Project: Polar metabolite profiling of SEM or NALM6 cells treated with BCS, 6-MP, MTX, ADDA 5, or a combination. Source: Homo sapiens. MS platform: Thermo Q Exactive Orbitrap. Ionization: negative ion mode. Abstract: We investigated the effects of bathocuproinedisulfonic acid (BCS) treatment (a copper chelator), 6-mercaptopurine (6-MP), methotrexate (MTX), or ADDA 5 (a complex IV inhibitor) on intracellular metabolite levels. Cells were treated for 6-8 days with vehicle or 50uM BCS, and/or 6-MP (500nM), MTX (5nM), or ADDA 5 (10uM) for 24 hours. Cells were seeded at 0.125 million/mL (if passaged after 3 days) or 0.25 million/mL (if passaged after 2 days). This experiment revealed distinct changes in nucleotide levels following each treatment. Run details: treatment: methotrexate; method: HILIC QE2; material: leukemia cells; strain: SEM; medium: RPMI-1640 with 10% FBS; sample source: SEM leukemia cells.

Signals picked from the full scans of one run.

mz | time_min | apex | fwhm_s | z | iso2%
398.967 | 6.64 | 2.4e5 | 6 | - | -
363.012 | 6.64 | 1.8e5 | 7 | - | -
106.042 | 6.65 | 1.3e6 | 7 | - | -
594.979 | 6.65 | 3.8e5 | 7 | - | -
109.042 | 6.65 | 3.7e5 | 13 | - | -
83.025 | 6.65 | 3.7e5 | 12 | - | -
337.013 | 6.65 | 3.2e5 | 6 | - | -
91.030 | 6.65 | 2.3e5 | 6 | - | -
353.007 | 6.65 | 2.0e5 | 6 | - | -
307.000 | 6.65 | 1.8e5 | 4 | - | -
537.009 | 6.67 | 1.4e6 | 6 | - | -
586.993 | 6.67 | 1.4e6 | 6 | - | -
593.978 | 6.67 | 3.3e5 | 12 | - | -
625.951 | 6.67 | 3.1e5 | 6 | - | -
246.023 | 6.67 | 2.6e6 | 4 | 1 | -
99.009 | 6.67 | 2.6e6 | 10 | - | -
169.993 | 6.67 | 2.3e6 | 13 | 1 | -
110.992 | 6.67 | 2.3e6 | 13 | 1 | -
187.023 | 6.67 | 2.2e6 | 6 | 1 | -
233.031 | 6.67 | 2.1e6 | 4 | 1 | -
124.000 | 6.67 | 1.9e6 | 9 | - | -
394.944 | 6.67 | 1.5e6 | 4 | - | -
182.010 | 6.67 | 1.5e6 | 15 | 1 | -
390.037 | 6.67 | 1.4e6 | 6 | - | -
126.987 | 6.67 | 1.1e6 | 10 | - | -
380.986 | 6.67 | 1.1e6 | 6 | - | -
379.978 | 6.67 | 1.1e6 | 6 | - | -
165.042 | 6.67 | 9.8e5 | 13 | - | -
316.040 | 6.67 | 8.9e5 | 6 | - | -
261.010 | 6.67 | 8.6e5 | 6 | - | -
382.965 | 6.67 | 7.4e5 | 6 | - | -
426.937 | 6.67 | 6.5e5 | 10 | - | -
218.029 | 6.67 | 6.4e5 | 6 | - | -
812.922 | 6.67 | 6.2e5 | 13 | - | -
128.037 | 6.67 | 6.1e5 | 15 | - | -
122.992 | 6.67 | 6.0e5 | 9 | - | -
366.987 | 6.67 | 5.5e5 | 6 | - | -
135.031 | 6.67 | 5.1e5 | 12 | - | -
175.026 | 6.67 | 4.8e5 | 13 | - | -
123.010 | 6.67 | 4.5e5 | 13 | - | -
123.016 | 6.67 | 4.3e5 | 13 | - | -
121.001 | 6.67 | 4.2e5 | 13 | - | -
394.930 | 6.67 | 4.0e5 | 9 | - | -
108.005 | 6.67 | 3.9e5 | 9 | - | -
373.022 | 6.67 | 3.7e5 | 6 | 1 | -
167.006 | 6.67 | 3.7e5 | 13 | - | -
98.743 | 6.67 | 3.7e5 | 7 | - | -
199.023 | 6.67 | 3.6e5 | 10 | - | -
378.970 | 6.67 | 3.5e5 | 6 | - | -
352.015 | 6.67 | 3.4e5 | 6 | - | -
347.026 | 6.67 | 3.4e5 | 6 | - | -
154.982 | 6.67 | 3.4e5 | 12 | - | -
127.005 | 6.67 | 3.3e5 | 12 | - | -
124.989 | 6.67 | 3.2e5 | 7 | - | -
230.009 | 6.67 | 3.2e5 | 15 | 1 | 54
308.990 | 6.67 | 3.2e5 | 6 | - | -
261.996 | 6.67 | 3.2e5 | 6 | - | -
168.985 | 6.67 | 3.2e5 | 13 | - | -
390.049 | 6.67 | 3.1e5 | 6 | - | -
122.026 | 6.67 | 3.1e5 | 15 | - | -
216.031 | 6.67 | 3.1e5 | 6 | - | -
203.018 | 6.67 | 3.0e5 | 6 | - | -
233.016 | 6.67 | 3.0e5 | 4 | - | -
165.998 | 6.67 | 2.9e5 | 10 | - | -
164.990 | 6.67 | 2.9e5 | 13 | - | -
306.967 | 6.67 | 2.8e5 | 6 | - | -
410.046 | 6.67 | 2.8e5 | 6 | - | -
151.982 | 6.67 | 2.8e5 | 13 | - | -
458.902 | 6.67 | 2.8e5 | 6 | - | -
364.062 | 6.67 | 2.7e5 | 6 | - | -
286.919 | 6.67 | 2.7e5 | 6 | - | -
228.994 | 6.67 | 2.7e5 | 4 | - | -
192.031 | 6.67 | 2.7e5 | 10 | - | -
306.970 | 6.67 | 2.7e5 | 6 | - | -
729.997 | 6.67 | 2.6e5 | 9 | - | -
398.956 | 6.67 | 2.6e5 | 7 | - | -
161.037 | 6.67 | 2.5e5 | 10 | - | -
289.037 | 6.67 | 2.5e5 | 7 | - | -
307.003 | 6.67 | 2.5e5 | 7 | - | -
248.002 | 6.67 | 2.5e5 | 6 | - | -
229.977 | 6.67 | 2.5e5 | 4 | - | -
220.008 | 6.67 | 2.4e5 | 4 | - | -
117.036 | 6.67 | 2.3e5 | 6 | - | -
115.005 | 6.67 | 2.3e5 | 15 | - | -
204.013 | 6.67 | 2.2e5 | 6 | - | -
297.883 | 6.67 | 2.2e5 | 6 | - | -
208.987 | 6.67 | 2.2e5 | 12 | - | -
319.003 | 6.67 | 2.1e5 | 4 | - | -
294.993 | 6.67 | 2.1e5 | 6 | - | -
135.987 | 6.67 | 2.0e5 | 7 | - | -
185.970 | 6.67 | 2.0e5 | 13 | - | -
154.964 | 6.67 | 2.0e5 | 7 | - | -
345.028 | 6.67 | 2.0e5 | 7 | - | -
407.028 | 6.67 | 1.9e5 | 7 | - | -
166.055 | 6.67 | 1.8e5 | 12 | - | -
781.954 | 6.67 | 1.8e5 | 12 | - | -
262.988 | 6.67 | 1.7e5 | 6 | - | -
249.010 | 6.67 | 1.7e5 | 4 | - | -
201.026 | 6.67 | 1.7e5 | 10 | - | -
212.057 | 6.67 | 1.7e5 | 10 | - | -
136.042 | 6.70 | 5.7e5 | 13 | - | -
111.010 | 6.75 | 2.3e6 | 12 | 1 | -
87.009 | 6.75 | 1.2e6 | 12 | - | -
85.029 | 6.75 | 1.2e6 | 10 | - | -
112.990 | 6.75 | 1.2e6 | 10 | - | -
190.037 | 6.75 | 1.1e6 | 10 | - | -
89.024 | 6.75 | 9.8e5 | 10 | - | -
245.039 | 6.75 | 8.4e5 | 4 | 1 | -
780.951 | 6.75 | 8.0e5 | 6 | - | -
101.025 | 6.75 | 7.6e5 | 12 | - | -
255.233 | 6.75 | 7.6e5 | 10 | 1 | -
383.047 | 6.75 | 7.1e5 | 4 | 1 | -
212.076 | 6.75 | 6.8e5 | 13 | 1 | -
209.031 | 6.75 | 6.7e5 | 10 | - | -
102.020 | 6.75 | 6.3e5 | 10 | - | -
192.024 | 6.75 | 5.8e5 | 10 | - | -
71.014 | 6.75 | 5.7e5 | 9 | - | -
394.987 | 6.75 | 5.3e5 | 7 | - | -
83.014 | 6.75 | 5.2e5 | 10 | - | -
416.947 | 6.75 | 5.1e5 | 4 | - | -
213.982 | 6.75 | 4.8e5 | 10 | - | -
384.975 | 6.75 | 4.8e5 | 4 | 1 | -
553.004 | 6.75 | 4.6e5 | 4 | - | -
75.009 | 6.75 | 3.8e5 | 12 | - | -
177.041 | 6.75 | 3.7e5 | 12 | - | -
105.020 | 6.75 | 3.7e5 | 12 | - | -
130.016 | 6.75 | 3.6e5 | 6 | - | -
323.062 | 6.75 | 3.5e5 | 4 | - | -
98.025 | 6.75 | 3.4e5 | 10 | - | -
110.026 | 6.75 | 3.3e5 | 10 | - | -
152.037 | 6.75 | 3.2e5 | 13 | - | -
275.029 | 6.75 | 3.2e5 | 4 | - | -
117.021 | 6.75 | 3.0e5 | 12 | - | -
161.010 | 6.75 | 3.0e5 | 9 | - | -
130.089 | 6.75 | 2.9e5 | 13 | - | -
401.057 | 6.75 | 2.9e5 | 4 | - | -
94.981 | 6.75 | 2.7e5 | 12 | - | -
813.925 | 6.75 | 2.7e5 | 13 | - | -
115.078 | 6.75 | 2.6e5 | 10 | - | -
168.013 | 6.75 | 2.6e5 | 13 | - | -
88.004 | 6.75 | 2.4e5 | 10 | - | -
275.026 | 6.75 | 2.4e5 | 4 | - | -
337.042 | 6.75 | 2.4e5 | 4 | - | -
365.036 | 6.75 | 2.4e5 | 3 | - | -
294.993 | 6.75 | 2.4e5 | 4 | - | -
193.009 | 6.75 | 2.2e5 | 13 | - | -
394.757 | 6.75 | 2.2e5 | 4 | - | -
277.990 | 6.75 | 2.2e5 | 4 | - | -
189.005 | 6.75 | 2.1e5 | 10 | - | -
80.965 | 6.75 | 2.0e5 | 10 | - | -
408.059 | 6.75 | 2.0e5 | 4 | - | -
178.993 | 6.75 | 1.9e5 | 12 | - | -
183.000 | 6.75 | 1.8e5 | 10 | - | -
148.995 | 6.75 | 1.7e5 | 13 | - | -
272.002 | 6.77 | 1.5e6 | 9 | 1 | -
163.026 | 6.77 | 3.0e5 | 10 | - | -
748.979 | 6.77 | 2.8e5 | 9 | - | -
172.026 | 6.77 | 2.2e5 | 12 | - | -
228.994 | 6.77 | 2.0e5 | 3 | - | -
233.015 | 6.77 | 2.0e5 | 3 | - | -
289.029 | 6.77 | 1.8e5 | 9 | - | -
200.998 | 6.77 | 1.7e5 | 15 | - | -
802.931 | 6.77 | 1.7e5 | 4 | - | -
233.031 | 6.87 | 1.4e6 | 3 | - | -
226.997 | 6.87 | 5.3e5 | 4 | - | -
758.969 | 6.92 | 2.9e6 | 12 | 1 | 20
726.996 | 6.92 | 2.8e6 | 10 | 1 | 17
217.021 | 6.92 | 2.7e6 | 10 | 1 | -
155.001 | 6.92 | 9.7e5 | 18 | - | -
187.023 | 6.92 | 9.4e5 | 10 | 1 | -
260.993 | 6.92 | 9.1e5 | 10 | - | -
246.023 | 6.92 | 5.2e5 | 5 | - | -
394.938 | 6.92 | 4.6e5 | 10 | - | -
198.015 | 6.92 | 3.8e5 | 12 | 1 | -
748.980 | 6.92 | 2.3e5 | 12 | 1 | -
228.013 | 6.94 | 3.0e6 | 5 | 1 | -
790.941 | 6.94 | 2.0e6 | 10 | 1 | 21
245.039 | 6.94 | 8.0e5 | 9 | 1 | -
155.994 | 6.94 | 6.8e5 | 16 | - | -
384.975 | 6.94 | 4.9e5 | 13 | 1 | -
780.951 | 6.94 | 4.0e5 | 10 | 1 | 27
812.923 | 6.94 | 3.2e5 | 10 | 1 | -
365.036 | 6.94 | 2.9e5 | 4 | - | -
123.010 | 6.94 | 2.4e5 | 28 | - | -
802.932 | 6.94 | 1.8e5 | 10 | - | -
122.992 | 6.99 | 2.4e5 | 18 | - | -
335.017 | 7.01 | 3.0e6 | 12 | 1 | 9
351.012 | 7.01 | 1.4e6 | 12 | - | -
259.985 | 7.01 | 1.2e6 | 9 | - | -
276.987 | 7.01 | 1.0e6 | 10 | - | -
409.043 | 7.01 | 6.4e5 | 9 | - | -
426.938 | 7.01 | 6.2e5 | 3 | - | -
416.947 | 7.01 | 4.1e5 | 18 | - | -
245.972 | 7.01 | 2.4e5 | 3 | - | -
458.903 | 7.01 | 2.0e5 | 4 | - | -
408.059 | 7.01 | 1.8e5 | 9 | - | -
233.031 | 7.02 | 1.1e6 | 4 | - | -
272.002 | 7.02 | 4.4e5 | 4 | - | -
350.976 | 7.02 | 2.9e5 | 4 | - | -
277.943 | 7.02 | 2.0e5 | 5 | - | -
